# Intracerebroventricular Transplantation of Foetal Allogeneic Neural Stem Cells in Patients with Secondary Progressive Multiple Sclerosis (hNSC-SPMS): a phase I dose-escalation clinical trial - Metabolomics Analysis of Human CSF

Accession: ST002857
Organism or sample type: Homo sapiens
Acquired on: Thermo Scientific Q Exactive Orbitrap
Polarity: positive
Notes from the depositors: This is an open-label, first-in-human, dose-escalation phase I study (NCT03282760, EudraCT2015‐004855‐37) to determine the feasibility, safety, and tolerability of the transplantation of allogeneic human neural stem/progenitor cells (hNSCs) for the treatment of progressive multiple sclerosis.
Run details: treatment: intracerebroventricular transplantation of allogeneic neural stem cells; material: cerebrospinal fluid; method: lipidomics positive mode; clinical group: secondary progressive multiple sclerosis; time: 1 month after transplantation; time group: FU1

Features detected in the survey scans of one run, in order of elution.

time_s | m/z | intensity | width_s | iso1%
126 | 674.462 | 1.5e5 | 6 | -
126 | 542.102 | 9.8e4 | 7 | -
126 | 419.122 | 8.3e4 | 17 | -
126 | 427.303 | 8.2e4 | 9 | -
126 | 241.216 | 6.2e4 | 13 | -
127 | 724.408 | 2.5e5 | 7 | -
127 | 228.159 | 6.6e4 | 70 | -
127 | 154.097 | 5.6e4 | 10 | -
128 | 146.117 | 8.1e4 | 20 | -
128 | 283.039 | 7.2e4 | 9 | -
129 | 536.166 | 3.2e5 | 7 | -
129 | 281.043 | 3.1e5 | 11 | -
129 | 371.302 | 3.1e5 | 12 | 32
129 | 612.217 | 2.1e5 | 10 | -
129 | 267.998 | 2.0e5 | 7 | -
129 | 229.019 | 2.0e5 | 9 | -
129 | 653.090 | 1.7e5 | 7 | -
129 | 573.147 | 1.6e5 | 7 | -
129 | 230.001 | 1.5e5 | 6 | -
129 | 268.995 | 1.4e5 | 26 | -
129 | 265.017 | 1.3e5 | 7 | -
129 | 610.239 | 1.3e5 | 7 | -
129 | 619.140 | 1.3e5 | 7 | -
129 | 655.086 | 1.2e5 | 6 | -
129 | 626.232 | 1.1e5 | 7 | -
129 | 221.084 | 1.1e5 | 10 | -
129 | 593.068 | 1.1e5 | 7 | -
129 | 301.066 | 1.0e5 | 13 | -
129 | 133.013 | 9.9e4 | 6 | -
129 | 339.039 | 9.8e4 | 12 | -
129 | 125.102 | 9.8e4 | 10 | -
129 | 269.977 | 9.6e4 | 9 | -
129 | 354.335 | 8.5e4 | 9 | -
129 | 286.989 | 8.1e4 | 7 | -
129 | 290.058 | 6.9e4 | 6 | -
129 | 222.971 | 6.5e4 | 7 | -
129 | 273.167 | 5.9e4 | 11 | -
131 | 449.336 | 2.3e5 | 15 | 34
131 | 594.067 | 1.5e5 | 10 | 52
131 | 187.144 | 6.2e4 | 18 | -
